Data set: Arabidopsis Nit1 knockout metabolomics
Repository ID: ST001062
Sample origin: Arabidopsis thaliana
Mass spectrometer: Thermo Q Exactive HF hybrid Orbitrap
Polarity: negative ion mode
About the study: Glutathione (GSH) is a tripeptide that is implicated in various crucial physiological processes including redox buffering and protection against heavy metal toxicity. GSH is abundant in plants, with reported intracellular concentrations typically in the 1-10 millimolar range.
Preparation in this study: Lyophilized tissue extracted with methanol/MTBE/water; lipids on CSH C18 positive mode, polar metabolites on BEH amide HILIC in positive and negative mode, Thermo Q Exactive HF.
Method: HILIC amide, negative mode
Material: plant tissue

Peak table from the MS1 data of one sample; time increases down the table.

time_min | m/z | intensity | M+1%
7.29 | 209.009 | 8.4e5 | 10
7.29 | 78.985 | 3.8e5 | -
7.29 | 259.050 | 3.5e5 | 6
7.29 | 239.020 | 1.9e5 | -
7.30 | 148.043 | 6.4e5 | -
7.30 | 111.019 | 3.7e5 | 8
7.30 | 328.107 | 2.4e5 | 16
7.31 | 129.975 | 1.2e6 | 2
7.31 | 100.932 | 9.8e5 | -
7.31 | 113.023 | 6.7e5 | -
7.31 | 119.034 | 3.8e5 | -
7.31 | 119.946 | 3.5e5 | -
7.32 | 160.061 | 9.8e5 | 7
7.32 | 116.927 | 2.9e5 | -
7.32 | 115.920 | 2.5e5 | -
7.32 | 255.072 | 2.2e5 | -
7.33 | 71.013 | 7.5e5 | -
7.35 | 133.050 | 1.4e6 | -
7.35 | 299.085 | 2.6e5 | -
7.36 | 161.045 | 8.2e5 | -
7.36 | 385.114 | 4.8e5 | 21
7.36 | 87.007 | 2.8e5 | -
7.37 | 129.975 | 1.2e6 | -
7.37 | 100.932 | 1.1e6 | -
7.37 | 119.946 | 3.5e5 | -
7.38 | 91.002 | 1.6e6 | -
7.38 | 157.061 | 2.0e5 | -
7.39 | 113.023 | 1.1e6 | -
7.39 | 101.023 | 8.0e5 | -
7.39 | 315.072 | 5.8e5 | 12
7.39 | 99.008 | 5.0e5 | -
7.39 | 85.028 | 3.5e5 | -
7.40 | 71.013 | 1.1e6 | -
7.40 | 233.030 | 5.0e5 | 9
7.40 | 131.034 | 3.3e5 | 8
7.42 | 100.932 | 1.1e6 | -
7.42 | 161.045 | 1.0e6 | -
7.42 | 225.061 | 1.0e6 | 8
7.42 | 143.034 | 6.5e5 | -
7.42 | 149.045 | 3.3e5 | -
7.42 | 223.024 | 3.3e5 | 9
7.42 | 207.029 | 2.4e5 | -
7.45 | 133.050 | 1.5e6 | -
7.45 | 119.034 | 6.5e5 | 5
7.45 | 143.034 | 5.7e5 | -
7.45 | 258.995 | 2.3e5 | -
7.46 | 111.008 | 2.5e5 | -
7.47 | 129.975 | 1.4e6 | -
7.47 | 99.008 | 6.1e5 | -
7.48 | 102.956 | 2.9e5 | -
7.48 | 264.935 | 1.8e5 | -
7.49 | 313.114 | 5.5e5 | 12
7.49 | 71.013 | 6.9e5 | -
7.49 | 330.104 | 2.6e5 | 11
7.50 | 128.958 | 8.9e5 | 2
7.51 | 142.998 | 1.6e6 | -
7.51 | 133.050 | 1.5e6 | -
7.51 | 71.013 | 6.8e5 | -
7.51 | 99.008 | 6.1e5 | 6
7.51 | 299.077 | 5.4e5 | 13
7.51 | 144.922 | 3.5e5 | -
7.51 | 358.099 | 3.4e5 | -
7.51 | 98.971 | 2.2e5 | -
7.52 | 100.932 | 1.2e6 | -
7.52 | 193.053 | 3.7e5 | 11
7.52 | 116.927 | 3.0e5 | -
7.53 | 518.045 | 5.3e5 | 17
7.53 | 115.920 | 2.8e5 | -
7.53 | 534.019 | 2.2e5 | -
7.53 | 231.932 | 2.1e5 | -
7.53 | 535.036 | 3.0e5 | 15
7.54 | 236.005 | 2.4e6 | 6
7.54 | 363.116 | 4.2e5 | -
7.54 | 111.008 | 2.9e5 | -
7.54 | 245.043 | 2.7e5 | -
7.54 | 219.048 | 2.2e5 | -
7.55 | 272.063 | 1.4e6 | 9
7.55 | 359.099 | 1.8e5 | -
7.56 | 100.932 | 9.1e5 | -
7.57 | 133.066 | 3.9e5 | -
7.57 | 133.013 | 2.7e5 | -
7.57 | 351.057 | 1.2e6 | -
7.57 | 87.007 | 1.0e6 | -
7.57 | 175.065 | 7.2e5 | -
7.57 | 146.016 | 2.0e5 | -
7.58 | 71.012 | 1.0e6 | -
7.58 | 289.020 | 5.2e5 | -
7.58 | 499.167 | 4.4e5 | -
7.58 | 172.024 | 3.9e5 | -
7.58 | 175.060 | 3.9e5 | -
7.58 | 231.014 | 3.6e5 | -
7.58 | 392.120 | 2.6e5 | -
7.58 | 501.089 | 2.1e5 | -
7.59 | 111.008 | 9.1e5 | -
7.59 | 320.063 | 5.8e5 | -
7.60 | 133.050 | 1.1e6 | -
7.60 | 309.113 | 7.4e5 | 14
7.60 | 572.016 | 3.4e5 | -
7.60 | 332.982 | 2.1e5 | -
7.61 | 504.029 | 2.2e6 | 16
7.61 | 99.008 | 1.7e6 | -
7.61 | 343.125 | 1.6e6 | 12
7.61 | 143.034 | 1.5e6 | -
7.61 | 181.071 | 1.4e6 | -
7.61 | 219.014 | 1.3e6 | -
7.61 | 297.119 | 1.3e6 | -
7.61 | 243.012 | 9.4e5 | 6
7.61 | 248.960 | 6.5e5 | -
7.61 | 203.019 | 5.8e5 | -
7.61 | 180.972 | 4.8e5 | -
7.61 | 316.948 | 4.2e5 | -
7.61 | 116.071 | 3.8e5 | -
7.61 | 129.975 | 3.7e5 | -
7.61 | 196.022 | 3.6e5 | -
7.61 | 340.948 | 3.2e5 | -
7.61 | 160.061 | 3.2e5 | -
7.61 | 190.035 | 2.7e5 | -
7.61 | 490.013 | 2.6e5 | -
7.61 | 73.028 | 2.6e5 | -
7.61 | 237.025 | 2.3e5 | -
7.61 | 95.013 | 2.1e5 | -
7.61 | 125.023 | 2.1e5 | -
7.61 | 255.072 | 1.8e5 | -
7.61 | 161.045 | 2.0e6 | 7
7.61 | 308.099 | 1.7e6 | 15
7.61 | 209.066 | 1.7e6 | 9
7.61 | 191.019 | 1.2e6 | -
7.61 | 174.016 | 1.1e6 | -
7.61 | 131.034 | 7.6e5 | -
7.61 | 326.109 | 4.7e5 | -
7.61 | 272.961 | 4.5e5 | -
7.61 | 338.109 | 3.9e5 | -
7.61 | 207.050 | 3.5e5 | -
7.61 | 223.028 | 3.4e5 | -
7.61 | 384.936 | 2.7e5 | -
7.61 | 83.013 | 2.3e5 | -
7.61 | 102.018 | 2.0e5 | -
7.61 | 408.936 | 1.9e5 | -
7.62 | 182.990 | 2.5e6 | 7
7.62 | 133.066 | 1.9e6 | 7
7.62 | 146.045 | 7.3e5 | -
7.62 | 313.130 | 6.3e5 | -
7.62 | 285.083 | 3.7e5 | -
7.62 | 302.052 | 3.4e5 | -
7.62 | 109.010 | 2.8e5 | -
7.62 | 193.035 | 2.8e5 | -
7.63 | 325.057 | 2.2e6 | 13
7.63 | 357.083 | 1.6e6 | 19
7.63 | 116.006 | 1.1e6 | -
7.63 | 289.020 | 9.5e5 | -
7.63 | 209.044 | 7.2e5 | -
7.63 | 499.167 | 6.7e5 | -
7.63 | 216.051 | 5.0e5 | -
7.63 | 383.099 | 4.8e5 | 26
7.63 | 250.979 | 4.6e5 | -
7.63 | 307.031 | 3.9e5 | -
7.63 | 177.886 | 3.3e5 | -
7.63 | 339.109 | 2.5e5 | -
7.63 | 295.067 | 2.1e6 | -
7.63 | 188.056 | 1.2e6 | 12
7.63 | 172.024 | 7.9e5 | -
7.63 | 244.046 | 4.5e5 | -
7.63 | 249.078 | 2.1e5 | -
7.63 | 174.040 | 2.0e5 | -
7.64 | 361.067 | 6.9e5 | 22
7.64 | 189.076 | 5.6e5 | -
7.64 | 392.120 | 5.4e5 | -
7.64 | 158.082 | 4.4e5 | -
7.64 | 501.089 | 4.2e5 | -
7.64 | 289.093 | 2.3e5 | -
7.64 | 227.019 | 2.1e5 | -
7.64 | 144.066 | 2.0e5 | -
7.65 | 111.008 | 2.2e6 | 3
7.65 | 91.002 | 1.7e6 | -
7.65 | 142.050 | 9.3e5 | -
7.65 | 414.068 | 6.0e5 | -
7.65 | 174.389 | 4.0e5 | -
7.65 | 175.661 | 3.9e5 | -
7.65 | 313.018 | 3.9e5 | -
7.65 | 167.020 | 3.2e5 | -
7.65 | 321.046 | 2.8e5 | -
7.65 | 723.143 | 2.5e5 | -
7.65 | 130.086 | 2.2e5 | -
7.65 | 233.066 | 2.1e5 | -
7.65 | 241.072 | 2.1e5 | -
7.65 | 323.041 | 1.8e5 | -
7.66 | 89.023 | 2.3e6 | -
7.66 | 147.029 | 2.1e6 | -
7.66 | 252.996 | 9.2e5 | -
7.66 | 355.089 | 6.4e5 | -
7.66 | 216.087 | 2.9e5 | -
7.66 | 296.071 | 2.2e5 | -
7.66 | 114.055 | 2.0e5 | -
7.66 | 219.051 | 1.8e5 | -
7.66 | 309.047 | 1.6e6 | 18
7.66 | 305.045 | 7.4e5 | -
7.66 | 97.011 | 4.2e5 | -
7.66 | 320.984 | 2.2e5 | -
7.67 | 238.021 | 9.0e5 | -
7.67 | 325.078 | 6.7e5 | -
